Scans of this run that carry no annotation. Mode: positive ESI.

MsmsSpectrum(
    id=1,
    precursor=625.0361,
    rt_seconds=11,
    mz_array=[622.0288,623.0328,540.0054,477.9897,558.0170,455.9854,393.9714,413.9774,541.0110,475.9933,415.9741,331.9529,351.9603,289.9436],
    intensity_array=[100,33,15,6,5,3,3,3,3,3,2,2,2,1]
)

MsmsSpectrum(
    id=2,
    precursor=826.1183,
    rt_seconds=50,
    mz_array=[622.0289,188.0703,623.0322,205.0972,146.0606,540.0128,189.0731,624.0291],
    intensity_array=[100,27,15,7,3,2,2,2]
)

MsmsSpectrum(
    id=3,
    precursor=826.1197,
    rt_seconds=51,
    mz_array=[622.0285,188.0703,623.0336,205.0963,189.0742,540.0055,146.0600,206.1012,624.0306],
    intensity_array=[100,35,13,9,4,2,2,2,1]
)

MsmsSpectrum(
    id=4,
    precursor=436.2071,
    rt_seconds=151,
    mz_array=[162.0907,146.0939,163.0952,112.1114,323.1189,120.0815,136.0765,275.1765,275.1389,121.0642,276.1843,208.0695,354.1688,225.0872],
    intensity_array=[100,12,10,10,9,8,7,7,6,5,5,5,5,5]
)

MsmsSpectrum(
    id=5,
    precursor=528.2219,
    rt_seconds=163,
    mz_array=[164.0552,150.0765,362.0916,136.0637,110.0706,299.1068,232.0969,456.7139,205.0997,213.1200,201.0807,338.1405,125.0685,227.0663],
    intensity_array=[100,50,28,23,12,9,8,8,8,7,7,7,7,7]
)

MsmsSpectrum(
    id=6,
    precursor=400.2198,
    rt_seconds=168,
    mz_array=[136.0746,276.1362,120.0799,212.1009,187.1370,165.1030,129.1026,293.1283,147.1134,84.0849,92.0590,153.0418,259.1068,260.1942],
    intensity_array=[100,33,31,28,20,19,15,14,13,11,11,10,10,10]
)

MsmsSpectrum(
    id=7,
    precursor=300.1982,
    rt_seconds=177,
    mz_array=[202.1074,102.0919,145.0498,216.1220,159.0652,123.1160,84.0814,188.1256,147.0658,292.1469,170.0651,213.1198,260.0847,99.0450],
    intensity_array=[100,61,47,34,30,29,12,9,8,8,8,8,8,7]
)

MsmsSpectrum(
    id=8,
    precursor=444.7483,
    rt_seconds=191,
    mz_array=[159.0904,143.0815,154.1590,258.1434,130.0636,187.1054,129.0997,141.1012,390.2132,183.1467,202.0891,204.1316,201.0984,121.1000],
    intensity_array=[100,36,26,25,23,22,22,20,20,18,15,15,15,14]
)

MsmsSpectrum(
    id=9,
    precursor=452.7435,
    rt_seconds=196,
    mz_array=[120.0806,233.1639,204.1350,328.1131,434.1845,261.1584,319.1568,147.1112,129.1016,213.0884,121.0822,256.1256,185.0952,130.0845],
    intensity_array=[100,53,31,23,20,20,19,16,16,14,12,12,11,10]
)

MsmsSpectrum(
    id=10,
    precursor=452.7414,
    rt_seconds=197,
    mz_array=[120.0804,233.1629,204.1335,185.0916,129.0993,328.1118,130.0859,434.1867,319.1583,121.0838,157.0849,261.1613,173.0938,147.1127],
    intensity_array=[100,44,23,22,22,19,16,15,14,14,9,9,9,9]
)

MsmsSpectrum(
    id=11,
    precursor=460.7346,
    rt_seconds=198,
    mz_array=[120.0813,256.1452,159.0904,125.0693,329.1788,110.0720,121.0862,204.1116,284.1358,147.1148,249.1267,273.0901,182.0921,200.1042],
    intensity_array=[100,34,30,18,17,15,14,13,13,12,11,11,11,10]
)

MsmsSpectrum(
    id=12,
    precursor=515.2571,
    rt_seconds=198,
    mz_array=[251.1201,446.2588,120.0789,206.0994,248.1612,230.1520,282.1430,288.1306,130.0849,104.0527,349.2104,110.0721,129.0985,306.1393],
    intensity_array=[100,82,67,62,37,29,28,28,27,24,24,23,23,23]
)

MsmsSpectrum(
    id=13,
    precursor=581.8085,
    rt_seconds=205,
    mz_array=[197.1178,159.0913,157.0590,110.0709,175.0692,298.1793,147.1098,129.1008,185.0900,196.1106,220.0900,319.2013,200.1421,270.1275],
    intensity_array=[100,44,28,27,25,25,23,21,20,20,18,17,17,17]
)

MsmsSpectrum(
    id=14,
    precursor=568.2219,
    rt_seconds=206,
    mz_array=[197.1185,183.1044,198.1212,196.1133,182.0965,136.0719,550.2344,120.0784,116.0714,462.1238,110.0750,129.0999,413.1533,415.1606],
    intensity_array=[100,17,12,7,5,4,4,3,3,3,3,3,3,3]
)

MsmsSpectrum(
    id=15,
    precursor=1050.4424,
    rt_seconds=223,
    mz_array=[1050.4409,945.3890,426.1638,832.3103,320.1232,495.1810,513.2022,311.1377,946.3903,927.3885,136.0760,283.1434,522.1962,833.3384],
    intensity_array=[100,38,33,30,30,27,26,23,21,20,20,19,19,17]
)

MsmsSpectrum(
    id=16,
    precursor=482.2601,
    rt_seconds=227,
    mz_array=[438.2961,120.0792,110.0734,353.1823,284.1567,169.1359,157.0960,156.0762,197.1245,436.2834,466.2874,185.0918,439.2993,322.1818],
    intensity_array=[100,68,46,43,33,32,28,25,24,22,21,20,18,18]
)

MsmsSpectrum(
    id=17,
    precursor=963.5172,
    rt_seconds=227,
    mz_array=[963.5128,710.3881,709.3850,555.3108,371.1931,466.2630,284.1584,727.3876,484.2802,353.1813,620.3421,657.3579,728.4097,638.3470],
    intensity_array=[100,51,46,46,43,42,37,32,26,25,24,22,21,20]
)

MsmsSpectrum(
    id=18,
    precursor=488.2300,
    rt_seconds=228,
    mz_array=[183.1025,184.1090,485.3017,439.2969,182.0940,199.0986,232.1163,131.0815,129.1031,120.0787,227.1371,282.1747,188.0714,242.1760],
    intensity_array=[100,21,15,8,7,5,5,5,4,4,4,3,3,3]
)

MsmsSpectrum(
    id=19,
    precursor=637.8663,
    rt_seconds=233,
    mz_array=[227.1747,199.1799,326.2413,228.1781,136.0750,590.3101,344.1796,171.1508,183.1006,213.1626,175.1188,261.1586,199.1436,256.1497],
    intensity_array=[100,91,32,23,21,20,18,15,14,13,12,12,11,11]
)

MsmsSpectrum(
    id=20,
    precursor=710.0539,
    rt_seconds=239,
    mz_array=[638.3229,420.2434,195.0875,319.1958,331.1263,159.0914,533.3303,646.4156,567.2852,517.2042,417.7244,244.0921,308.1697,218.1497],
    intensity_array=[100,95,70,64,54,54,52,50,49,45,42,38,38,36]
)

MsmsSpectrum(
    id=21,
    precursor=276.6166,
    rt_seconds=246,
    mz_array=[183.1024,197.1177,184.1066,182.0943,196.1116,170.0912,183.1389,168.0833,99.0617,101.0223,113.9633,260.1981,120.0750,268.1023],
    intensity_array=[100,31,16,15,7,6,6,6,6,5,5,5,4,4]
)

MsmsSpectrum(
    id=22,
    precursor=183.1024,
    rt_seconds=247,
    mz_array=[183.1017,166.0751,181.0866,165.0686,180.0778,168.0787,167.0767,154.0746,116.0601,144.0801,156.0939,169.0616,142.0742,153.0677],
    intensity_array=[100,63,52,14,13,11,10,7,5,5,5,5,5,4]
)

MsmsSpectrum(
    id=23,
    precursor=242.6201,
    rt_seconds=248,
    mz_array=[183.1038,166.0803,199.0788,197.1154,167.0757,105.0729,169.0856,165.0665,117.0739,184.1018,92.0514,174.9933,144.0473,182.0902],
    intensity_array=[100,23,14,12,9,8,7,7,6,6,6,6,6,6]
)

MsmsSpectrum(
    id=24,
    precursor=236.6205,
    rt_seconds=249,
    mz_array=[183.1017,166.0762,184.1064,199.0730,167.0801,168.0826,182.0949,181.0858,165.0703,146.0583,169.0847,128.0492,131.0716,164.0663],
    intensity_array=[100,32,23,14,11,7,7,7,5,4,3,3,3,3]
)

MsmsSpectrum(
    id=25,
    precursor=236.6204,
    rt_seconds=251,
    mz_array=[183.1006,166.0744,199.0699,184.1045,181.0880,200.0817,163.0602,149.0105,167.0793,182.0966,141.0562,165.0626,206.0918,169.0851],
    intensity_array=[100,32,31,18,12,10,9,9,9,9,7,7,7,7]
)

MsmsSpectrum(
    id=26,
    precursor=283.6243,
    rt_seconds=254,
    mz_array=[197.1175,183.1041,211.1308,212.1425,196.1114,198.1181,158.0968,213.1460,119.0705,140.1439,145.0989,214.1184,200.1072,211.1045],
    intensity_array=[100,15,14,12,11,11,8,6,5,4,4,4,3,3]
)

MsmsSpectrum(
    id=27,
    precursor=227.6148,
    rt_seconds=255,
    mz_array=[183.1037,166.0758,184.1062,165.0666,199.0737,181.0849,167.0772,182.0880,116.0459,169.0811,168.0874,116.0643,157.0947,208.0801],
    intensity_array=[100,33,27,17,16,14,9,8,8,7,6,6,5,5]
)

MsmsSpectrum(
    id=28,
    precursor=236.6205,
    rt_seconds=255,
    mz_array=[183.1019,184.1064,166.0754,199.0736,182.0945,172.0386,181.0869,144.0444,116.0493,146.0607,167.0798,165.0688,92.0547,174.0560],
    intensity_array=[100,18,18,10,10,9,8,6,4,4,4,4,3,2]
)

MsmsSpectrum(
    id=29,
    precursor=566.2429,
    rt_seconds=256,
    mz_array=[211.1331,277.0743,195.1034,196.1112,212.1366,197.1155,278.0758,183.1025,210.1311,278.1355,172.1077,184.1074,549.2424,200.1098],
    intensity_array=[100,75,49,27,20,19,19,10,7,4,4,4,3,3]
)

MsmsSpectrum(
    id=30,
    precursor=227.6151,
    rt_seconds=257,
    mz_array=[183.1021,166.0759,184.1070,181.0856,167.0819,146.0522,165.0697,199.0711,172.0427,182.0942,129.0331,157.0899,129.0694,207.0511],
    intensity_array=[100,25,25,22,13,12,11,11,11,10,7,7,7,6]
)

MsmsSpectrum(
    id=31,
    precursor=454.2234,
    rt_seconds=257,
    mz_array=[183.1038,452.3158,184.1056,110.0720,141.0670,406.3032,156.0763,182.0975,183.1485,95.0606,140.0691,407.3060,199.1834,159.1186],
    intensity_array=[100,48,44,40,29,26,24,22,19,14,14,13,12,10]
)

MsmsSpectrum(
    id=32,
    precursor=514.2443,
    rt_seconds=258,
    mz_array=[211.1339,211.0980,212.1372,197.1171,210.1274,212.1002,253.1075,210.0931,183.1059,480.2040,184.0862,198.1211,481.2036,213.1434],
    intensity_array=[100,16,15,10,7,2,2,2,1,1,1,1,1,1]
)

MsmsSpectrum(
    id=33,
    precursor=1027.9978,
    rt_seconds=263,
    mz_array=[377.2141,490.3006,717.4268,120.0796,327.1706,603.2627,1005.5007,175.1152,244.1289,1004.4799,276.1656,589.3664,890.4749,889.4820],
    intensity_array=[100,83,49,45,37,35,34,34,33,33,32,32,32,31]
)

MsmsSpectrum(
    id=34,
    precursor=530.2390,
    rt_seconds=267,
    mz_array=[225.1125,183.1018,226.1161,197.1176,184.0860,224.1072,184.1057,198.1197,406.2938,227.1155,209.0826,199.1813,177.0776,211.1373],
    intensity_array=[100,22,19,15,6,6,5,4,3,2,2,2,2,2]
)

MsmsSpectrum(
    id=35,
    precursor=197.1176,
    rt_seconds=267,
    mz_array=[182.0941,197.1183,155.0830,181.0872,156.0878,183.0984,154.0736,195.1072,166.0780,168.0888,152.0646,167.0802,194.9930,153.0843],
    intensity_array=[100,96,87,35,32,24,23,23,15,13,9,9,8,8]
)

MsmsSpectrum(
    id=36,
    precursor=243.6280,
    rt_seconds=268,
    mz_array=[183.1022,197.1171,184.1056,182.0957,198.1231,181.0839,169.0874,166.0768,167.0767,196.1079,81.0695,164.0773,200.0686,162.0551],
    intensity_array=[100,37,18,16,8,6,4,3,3,3,3,2,2,2]
)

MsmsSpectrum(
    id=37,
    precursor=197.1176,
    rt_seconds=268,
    mz_array=[197.1189,182.0939,155.0827,154.0759,181.0850,166.0759,156.0870,153.0681,168.0917,183.0965,129.0688,180.0742,142.0784,195.1021],
    intensity_array=[100,61,45,23,16,15,9,9,5,5,4,4,3,3]
)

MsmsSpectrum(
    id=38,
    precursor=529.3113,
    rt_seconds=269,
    mz_array=[225.1127,183.1024,226.1161,184.0859,224.1031,197.1173,409.1784,182.0965,527.2963,255.1233],
    intensity_array=[100,25,13,8,6,6,3,2,2,1]
)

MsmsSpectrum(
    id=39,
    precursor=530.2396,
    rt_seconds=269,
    mz_array=[225.1127,183.1023,226.1162,184.0869,409.1779,224.1057,182.0958,185.0919,197.1160,527.2924],
    intensity_array=[100,26,16,8,6,5,2,1,1,1]
)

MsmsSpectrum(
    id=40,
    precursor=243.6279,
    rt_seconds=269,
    mz_array=[183.1021,197.1176,184.1038,182.0963,228.2344,174.0532,169.0902,198.1229,181.0937,202.2166,168.0735,202.0753,106.0379,98.0566],
    intensity_array=[100,29,14,11,8,5,5,5,4,4,4,4,4,4]
)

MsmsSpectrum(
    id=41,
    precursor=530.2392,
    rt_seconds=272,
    mz_array=[225.1128,183.1015,197.1191,224.1062,226.1144,184.0880,527.2991,409.1791,211.1346,120.0829,528.2973,110.0713,211.0988,302.1821],
    intensity_array=[100,18,15,9,9,9,7,6,5,4,4,3,3,3]
)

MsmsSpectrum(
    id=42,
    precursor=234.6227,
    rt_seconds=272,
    mz_array=[197.1190,183.1017,184.1068,181.0874,172.0395,217.1571,144.0446,92.0525,155.0846,182.0946,168.0778,199.1017,167.0828,196.1111],
    intensity_array=[100,96,27,22,18,11,10,9,8,8,8,7,7,7]
)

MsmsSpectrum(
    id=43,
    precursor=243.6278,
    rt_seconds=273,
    mz_array=[197.1176,183.1021,172.0384,198.1221,182.0952,184.1052,144.0442,99.0630,200.1051,181.0859,116.0500,196.1112,166.0759,91.0466],
    intensity_array=[100,85,24,17,15,15,11,9,9,8,6,6,4,3]
)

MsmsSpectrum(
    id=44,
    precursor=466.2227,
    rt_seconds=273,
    mz_array=[197.1187,183.1017,139.0495,153.0396,211.1324,137.0437,193.1243,154.0221,140.0683,155.0885,177.1241,422.1688,151.1134,178.1318],
    intensity_array=[100,46,34,32,27,25,24,13,12,11,11,10,10,9]
)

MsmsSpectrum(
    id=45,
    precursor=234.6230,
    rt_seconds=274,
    mz_array=[183.1032,197.1177,116.0480,184.1055,144.0428,172.0383,182.0930,198.1200,99.0623,91.0487,166.0755,181.0867,155.0798,196.1083],
    intensity_array=[100,58,21,16,13,13,12,11,9,9,9,8,7,7]
)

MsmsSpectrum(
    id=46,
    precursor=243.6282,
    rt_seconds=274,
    mz_array=[197.1174,183.1024,182.0950,198.1213,172.0386,184.1065,144.0442,99.0626,181.0865,196.1116,116.0492,200.1052,163.0638,173.0418],
    intensity_array=[100,96,22,19,19,13,12,11,10,8,8,8,5,4]
)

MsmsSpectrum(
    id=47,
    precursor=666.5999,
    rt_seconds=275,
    mz_array=[120.0807,400.1610,358.2118,217.1325,129.1013,204.1339,110.0710,253.0938,147.1117,317.2205,183.1500,464.2791,197.1141,233.1642],
    intensity_array=[100,54,35,30,30,27,25,23,22,22,21,20,20,19]
)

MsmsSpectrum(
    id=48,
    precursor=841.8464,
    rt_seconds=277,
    mz_array=[482.2712,110.0714,120.0802,129.1007,143.0805,191.0833,284.1703,798.4328,483.2743,183.1478,261.1625,833.4373,154.0499,795.4346],
    intensity_array=[100,89,61,60,60,44,43,32,28,28,24,24,23,22]
)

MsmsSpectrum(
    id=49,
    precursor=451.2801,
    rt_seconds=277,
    mz_array=[451.2766,123.0557,448.3049,141.0639,449.3109,433.2650,137.0463,139.0524,435.2806,434.2838,110.0698,142.0632,293.2144,139.1076],
    intensity_array=[100,56,32,31,16,15,8,8,8,5,5,4,4,4]
)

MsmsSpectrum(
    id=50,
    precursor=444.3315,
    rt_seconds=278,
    mz_array=[197.1179,198.1211,132.0999,86.0949,280.2232,326.2336,183.1036,125.0983,380.3155,133.0987,109.1050,159.1135,253.1972,130.0874],
    intensity_array=[100,15,11,6,6,6,6,5,4,4,3,3,3,3]
)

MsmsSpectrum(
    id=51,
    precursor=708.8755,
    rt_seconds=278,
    mz_array=[110.0708,482.2701,120.0806,284.1708,129.1016,186.1214,217.1323,154.0489,169.0957,233.1632,261.1586,245.1268,483.2755,266.1612],
    intensity_array=[100,95,60,49,44,44,42,39,37,37,32,29,28,27]
)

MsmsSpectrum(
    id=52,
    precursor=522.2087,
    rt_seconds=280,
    mz_array=[501.3681,519.3797,520.3790,522.2069,502.3680,147.1132,355.2587,211.0973,130.0845,212.1006,197.1229,337.2521,474.3320,503.3709],
    intensity_array=[100,98,85,71,66,49,27,26,23,19,19,18,18,16]
)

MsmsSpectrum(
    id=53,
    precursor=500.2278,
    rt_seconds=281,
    mz_array=[211.1330,197.1173,212.1363,211.0968,198.1209,210.1263,485.2407,196.1120,213.1396],
    intensity_array=[100,29,17,6,4,3,2,1,1]
)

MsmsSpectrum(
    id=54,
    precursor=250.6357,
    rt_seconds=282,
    mz_array=[197.1175,198.1217,211.1331,196.1107,182.0963,183.1028,163.0615,155.0823,212.1398,214.1215,147.0422,162.0527,213.1418,159.0825],
    intensity_array=[100,15,11,9,4,4,3,3,3,2,2,2,1,1]
)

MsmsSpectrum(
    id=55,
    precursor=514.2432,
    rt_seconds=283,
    mz_array=[225.1123,183.1017,226.1158,184.0863,224.1058,211.1330,182.0951,227.1187],
    intensity_array=[100,30,13,8,5,4,2,1]
)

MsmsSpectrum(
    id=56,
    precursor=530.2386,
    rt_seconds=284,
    mz_array=[225.1128,183.1020,226.1160,184.0863,224.1056,197.1172,182.0955,185.0890,211.0967,227.1201],
    intensity_array=[100,29,13,9,6,4,2,1,1,1]
)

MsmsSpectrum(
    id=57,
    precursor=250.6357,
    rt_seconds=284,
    mz_array=[197.1180,196.1125,198.1214,211.1333,98.0558,214.1269,146.0599,106.0699,164.0735,212.1402,182.0998,163.0584,184.1049,158.0926],
    intensity_array=[100,17,13,8,4,4,4,3,3,3,3,3,3,2]
)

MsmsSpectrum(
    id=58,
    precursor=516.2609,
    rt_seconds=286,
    mz_array=[225.1132,183.1029,226.1163,184.0866,224.0960,211.0967,197.1164,185.0897,182.0949,188.0726,211.1329,227.1197,179.0950,212.0986],
    intensity_array=[100,29,29,10,9,7,5,4,3,3,3,2,2,2]
)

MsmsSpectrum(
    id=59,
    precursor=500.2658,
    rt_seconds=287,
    mz_array=[211.1346,212.1380,211.0982,197.1188,500.2670,210.1284,196.1123,198.1224,212.1015,213.1415],
    intensity_array=[100,16,13,12,6,4,3,2,2,1]
)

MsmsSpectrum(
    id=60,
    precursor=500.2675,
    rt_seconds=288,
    mz_array=[211.1350,197.1189,212.1380,210.1281,500.2675,196.1125,198.1223,213.1417],
    intensity_array=[100,27,26,11,10,7,4,2]
)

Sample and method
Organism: Mus musculus
MS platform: impact
Sample: material: caecum tissue; extract: methanol-water (1:1); health: healthy; method: C18 RP-UHPLC, Bruker Maxis Impact, positive ESI
Project: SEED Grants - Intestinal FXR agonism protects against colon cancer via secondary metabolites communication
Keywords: SEED Grants, Mouse, GNPS, Metabolomics
